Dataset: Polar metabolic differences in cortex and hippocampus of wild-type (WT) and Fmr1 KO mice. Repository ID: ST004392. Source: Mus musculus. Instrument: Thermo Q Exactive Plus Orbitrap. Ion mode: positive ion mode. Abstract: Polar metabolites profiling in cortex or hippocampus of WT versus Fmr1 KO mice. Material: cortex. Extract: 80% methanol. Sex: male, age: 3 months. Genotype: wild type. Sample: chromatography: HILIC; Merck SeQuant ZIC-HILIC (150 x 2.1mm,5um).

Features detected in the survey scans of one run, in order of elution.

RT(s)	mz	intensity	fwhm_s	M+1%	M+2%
112	288.253	2.9e5	19	-	-
112	408.162	2.9e5	10	-	-
112	237.148	2.8e5	16	-	-
112	123.117	2.2e5	23	-	-
112	107.049	2.2e5	30	-	-
112	520.333	2.0e5	14	-	-
112	149.060	1.7e5	17	-	-
112	205.122	1.7e5	20	-	-
112	235.133	1.5e5	25	-	-
112	99.044	1.4e5	20	-	-
112	564.359	1.3e5	19	-	-
112	235.169	1.3e5	27	-	-
112	99.081	1.1e5	19	-	-
112	127.075	1.0e5	25	-	-
112	329.316	9.9e4	14	-	-
112	283.154	9.9e4	23	-	-
112	318.191	9.1e4	16	-	-
112	325.222	8.5e4	9	-	-
112	590.181	8.0e4	9	-	-
112	288.180	7.6e4	16	-	-
112	169.122	7.4e4	10	-	-
112	183.138	7.0e4	14	-	-
112	102.128	6.5e4	19	-	-
112	332.207	6.4e4	9	-	-
114	476.306	3.0e5	14	-	-
114	328.233	2.2e5	12	-	-
114	179.107	1.8e5	25	-	-
114	480.131	1.6e5	13	-	-
114	207.138	1.5e5	25	-	-
114	411.109	1.5e5	13	-	-
114	251.164	1.3e5	27	-	-
114	253.143	1.2e5	20	-	-
114	372.310	1.1e5	14	-	-
114	298.186	1.1e5	10	-	-
114	179.143	1.0e5	17	-	-
114	230.248	1.0e5	32	-	-
114	151.148	1.0e5	17	-	-
114	371.326	9.5e4	13	-	-
114	197.154	9.2e4	14	-	-
114	251.185	8.8e4	10	-	-
114	240.196	8.8e4	9	-	-
114	242.248	8.5e4	32	-	-
114	262.165	7.1e4	13	-	-
114	258.116	6.8e4	13	-	-
114	129.102	6.6e4	10	-	-
114	258.206	6.5e4	9	-	-
115	119.086	5.4e5	125	-	-
115	97.065	4.0e5	19	-	-
115	204.105	4.0e5	10	-	-
115	321.041	3.4e5	12	-	-
115	121.101	2.9e5	26	-	-
115	101.060	2.1e5	29	-	-
115	281.196	1.9e5	12	-	-
115	494.183	1.6e5	12	-	-
115	141.091	1.5e5	26	-	-
115	230.211	1.5e5	13	-	-
115	201.127	1.2e5	17	-	-
115	265.216	1.0e5	22	-	-
115	323.038	9.3e4	9	-	-
115	315.136	9.2e4	13	-	-
115	372.259	9.1e4	7	-	-
115	217.107	8.2e4	12	-	-
115	165.127	8.0e4	19	-	-
115	277.199	7.3e4	23	-	-
115	336.201	6.2e4	10	-	-
117	432.280	5.7e5	13	19	-
117	109.101	3.1e5	29	-	-
117	463.104	3.1e5	13	-	-
117	344.279	2.7e5	16	-	-
117	169.086	2.7e5	26	-	-
117	319.226	2.4e5	14	-	-
117	573.154	2.1e5	16	-	-
117	311.206	1.8e5	10	-	-
117	139.112	1.8e5	23	-	-
117	219.138	1.6e5	19	-	-
117	237.170	1.6e5	9	-	-
117	177.127	1.5e5	27	-	-
117	151.112	1.5e5	26	-	-
117	229.143	1.3e5	14	-	-
117	243.185	1.2e5	10	-	-
117	370.295	1.1e5	19	-	-
117	216.196	1.1e5	12	-	-
117	219.174	1.0e5	35	-	-
117	223.096	8.9e4	16	-	-
117	185.117	8.7e4	22	-	-
117	157.086	7.5e4	12	-	-
117	316.285	6.9e4	12	-	-
117	300.290	6.8e4	14	-	-
118	267.180	6.2e5	10	-	-
118	301.285	3.3e5	13	-	-
118	211.133	2.5e5	19	-	-
118	115.076	2.3e5	19	-	-
118	337.237	2.2e5	16	-	-
118	301.216	2.1e5	16	-	-
118	416.232	1.9e5	9	-	-
118	240.232	1.6e5	39	-	-
118	274.274	1.6e5	20	-	-
118	374.149	1.5e5	9	-	-
118	468.308	1.5e5	22	-	-
118	304.107	1.4e5	9	-	-
